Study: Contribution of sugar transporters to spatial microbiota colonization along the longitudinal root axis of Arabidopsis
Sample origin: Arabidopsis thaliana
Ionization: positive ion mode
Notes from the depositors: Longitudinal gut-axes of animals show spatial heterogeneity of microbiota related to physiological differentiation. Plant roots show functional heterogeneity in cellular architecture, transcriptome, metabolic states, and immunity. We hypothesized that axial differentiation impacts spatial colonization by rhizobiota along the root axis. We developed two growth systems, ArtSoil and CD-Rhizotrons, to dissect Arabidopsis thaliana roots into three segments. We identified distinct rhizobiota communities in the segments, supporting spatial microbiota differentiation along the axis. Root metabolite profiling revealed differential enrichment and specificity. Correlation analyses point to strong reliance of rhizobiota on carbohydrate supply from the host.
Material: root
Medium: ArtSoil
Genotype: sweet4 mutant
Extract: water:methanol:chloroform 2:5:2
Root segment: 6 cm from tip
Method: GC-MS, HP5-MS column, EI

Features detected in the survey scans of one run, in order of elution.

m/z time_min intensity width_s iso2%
248.9 5.97 1.4e3 1 -
193.0 5.98 4.8e3 1 15
247.0 5.98 4.4e3 1 -
263.0 5.98 2.9e3 1 -
177.0 5.98 2.7e3 2 -
247.9 5.98 1.4e3 1 -
154.0 5.99 2.8e3 2 -
113.1 6.00 5.1e3 2 -
171.1 6.00 4.8e3 1 13
115.0 6.00 5.2e3 2 -
115.0 6.09 4.6e3 2 -
89.0 6.09 4.0e3 2 -
157.9 6.09 1.3e3 2 -
228.0 6.10 5.3e3 1 -
128.1 6.11 5.6e3 2 -
97.0 6.11 5.4e3 2 -
95.0 6.11 2.1e3 2 -
111.0 6.12 1.8e3 2 -
98.0 6.13 4.2e3 2 -
166.0 6.14 3.1e3 1 -
151.0 6.14 9.7e3 1 8
99.1 6.14 4.8e3 2 -
84.1 6.15 1.2e4 2 -
113.1 6.15 9.2e3 2 -
83.0 6.15 2.9e3 2 -
170.1 6.15 1.8e3 1 -
174.1 6.16 9.1e3 1 -
112.1 6.17 4.5e3 3 -
175.9 6.17 1.6e3 2 -
140.9 6.17 1.5e3 2 -
193.0 6.17 8.8e3 1 12
189.0 6.17 8.7e3 2 -
247.0 6.17 7.1e3 1 30
177.0 6.17 5.0e3 1 27
265.0 6.17 4.4e3 1 20
96.0 6.17 3.0e3 2 -
175.0 6.17 2.6e3 2 -
190.0 6.17 2.2e3 2 -
163.0 6.17 2.0e3 1 -
263.0 6.17 5.3e3 1 -
280.1 6.17 4.5e3 1 -
140.1 6.17 3.4e3 2 -
281.0 6.17 3.4e3 2 10
205.0 6.17 2.8e3 1 -
211.0 6.17 2.4e3 1 -
124.0 6.17 1.8e3 1 -
164.9 6.17 1.4e3 1 -
203.0 6.18 1.9e3 2 -
146.1 6.18 4.7e3 6 -
187.0 6.18 3.9e3 2 -
145.0 6.18 2.7e3 2 -
104.0 6.19 3.1e3 2 -
256.0 6.19 2.0e3 1 -
113.1 6.21 4.1e3 2 -
84.0 6.21 4.5e3 2 -
99.0 6.21 2.2e3 2 -
112.1 6.21 1.9e3 2 -
102.0 6.22 1.2e4 1 -
103.0 6.22 9.1e3 2 -
129.0 6.22 9.0e3 1 -
87.0 6.22 7.7e3 2 -
115.0 6.22 7.2e3 2 -
61.0 6.22 6.5e3 2 -
203.0 6.22 5.8e3 1 17
175.0 6.22 5.7e3 1 17
151.0 6.22 2.3e3 2 -
94.0 6.22 2.0e3 2 -
285.0 6.27 1.4e3 1 -
174.0 6.28 9.0e3 1 6
221.0 6.29 4.2e3 2 14
251.0 6.30 2.6e3 1 -
197.1 6.30 2.2e3 1 -
146.1 6.31 3.9e3 3 -
83.0 6.32 2.3e3 1 -
117.0 6.32 1.2e4 2 -
129.0 6.32 3.8e3 1 -
145.0 6.32 2.0e3 1 -
105.0 6.35 4.7e3 2 -
120.0 6.36 1.9e3 2 -
161.9 6.37 1.3e3 1 -
205.0 6.37 1.0e4 1 -
133.0 6.37 8.8e3 2 -
161.1 6.37 4.9e3 1 -
81.0 6.37 3.0e3 2 -
95.0 6.38 1.5e3 2 -
207.0 6.39 1.2e4 2 19
281.0 6.39 4.2e3 2 18
192.9 6.39 3.0e3 2 17
237.0 6.39 2.3e3 2 -
141.0 6.39 1.3e3 1 -
124.0 6.42 1.4e3 1 -
173.1 6.44 3.7e3 2 -
129.1 6.46 3.7e3 2 -
117.0 6.46 7.1e3 2 -
98.1 6.46 4.8e3 1 -
144.0 6.46 3.9e3 2 -
201.1 6.46 1.2e4 1 7
145.0 6.46 6.9e3 1 -
160.1 6.46 6.8e3 1 10
83.0 6.46 5.1e3 2 -
159.0 6.46 1.4e3 1 -
99.0 6.46 1.3e3 4 -
154.0 6.51 3.5e3 2 -
156.0 6.51 1.6e3 2 -
146.1 6.51 4.6e3 6 -
174.0 6.51 1.4e3 1 -
120.0 6.52 2.7e3 1 -
170.0 6.52 7.9e3 1 6
102.0 6.53 2.1e3 3 -
217.1 6.53 3.5e3 1 19
95.0 6.57 1.4e3 2 -
154.0 6.57 1.1e4 2 -
173.0 6.57 1.9e3 1 -
198.0 6.62 1.3e3 1 -
146.1 6.62 5.2e3 2 -
161.0 6.62 1.4e3 2 -
117.0 6.63 1.2e4 2 -
159.1 6.63 1.1e4 1 -
115.1 6.63 8.5e3 1 -
129.0 6.63 8.2e3 1 -
143.0 6.63 6.5e3 2 -
160.1 6.63 5.1e3 1 -
109.1 6.63 5.0e3 2 -
111.0 6.63 4.7e3 2 -
173.1 6.63 4.3e3 1 -
67.0 6.63 3.7e3 3 -
89.0 6.63 2.7e3 2 -
144.0 6.63 2.6e3 2 -
113.1 6.63 9.8e3 2 -
70.0 6.63 8.8e3 2 -
95.0 6.63 2.3e3 2 -
114.0 6.63 1.8e3 2 -
84.1 6.63 6.9e3 2 -
187.1 6.63 2.3e3 3 -
112.0 6.63 2.1e3 2 -
99.0 6.64 3.0e3 2 -
98.0 6.64 2.2e3 2 -
136.0 6.65 3.8e3 2 -
105.0 6.66 7.8e3 2 -
151.0 6.67 6.8e3 1 -
244.0 6.67 1.1e4 1 7
151.9 6.67 2.6e3 1 -
274.0 6.68 1.9e3 1 -
111.1 6.68 1.7e3 2 -
112.0 6.68 2.0e3 2 -
100.0 6.69 5.4e3 2 -
94.0 6.69 2.5e3 2 -
98.0 6.69 2.2e3 2 -
128.0 6.69 1.9e3 3 -
190.1 6.69 6.3e3 1 -
218.1 6.69 3.4e3 2 12
191.0 6.69 2.8e3 2 -
114.0 6.69 1.6e3 2 -
71.1 6.70 9.9e3 2 -
85.1 6.70 6.0e3 2 -
99.0 6.70 1.5e3 2 -
84.1 6.70 2.7e3 2 -
204.0 6.71 2.9e3 1 -
146.1 6.74 3.5e3 2 -
217.1 6.75 1.3e3 2 -
85.1 6.77 3.0e3 2 -
155.0 6.80 2.0e3 1 -
183.0 6.83 1.4e3 1 -
198.0 6.84 1.5e3 1 -
214.0 6.84 3.5e3 1 11
120.0 6.85 1.5e3 2 -
240.0 6.86 7.1e3 1 9
225.0 6.86 6.7e3 1 -
221.0 6.86 3.8e3 1 13
88.0 6.86 3.6e3 3 -
278.1 6.86 3.4e3 1 11
209.0 6.86 1.4e3 2 -
155.0 6.87 7.0e3 2 14
332.1 6.87 4.2e3 1 16
205.1 6.87 2.9e3 2 -
104.0 6.87 2.5e3 2 -
226.0 6.87 2.0e3 1 -
151.0 6.87 1.4e3 2 -
103.0 6.87 6.9e3 2 -
204.1 6.87 3.7e3 2 -
176.0 6.87 2.7e3 2 -
112.1 6.88 5.6e3 2 -
105.0 6.88 5.2e3 3 -
71.1 6.88 5.0e3 2 -
142.0 6.88 1.9e3 2 -
122.1 6.88 1.2e4 1 -
81.0 6.88 1.1e4 1 -
67.0 6.88 1.0e4 2 -
95.1 6.88 1.0e4 2 -
138.1 6.88 9.8e3 1 -
123.1 6.88 8.1e3 1 -
94.1 6.88 7.8e3 1 -
80.1 6.88 7.7e3 2 -
141.1 6.88 7.7e3 1 -
111.1 6.88 5.1e3 2 -
108.0 6.88 4.9e3 2 -
93.0 6.88 4.9e3 2 -
101.0 6.88 4.2e3 2 -
140.1 6.88 3.5e3 2 -
121.1 6.88 3.4e3 2 -
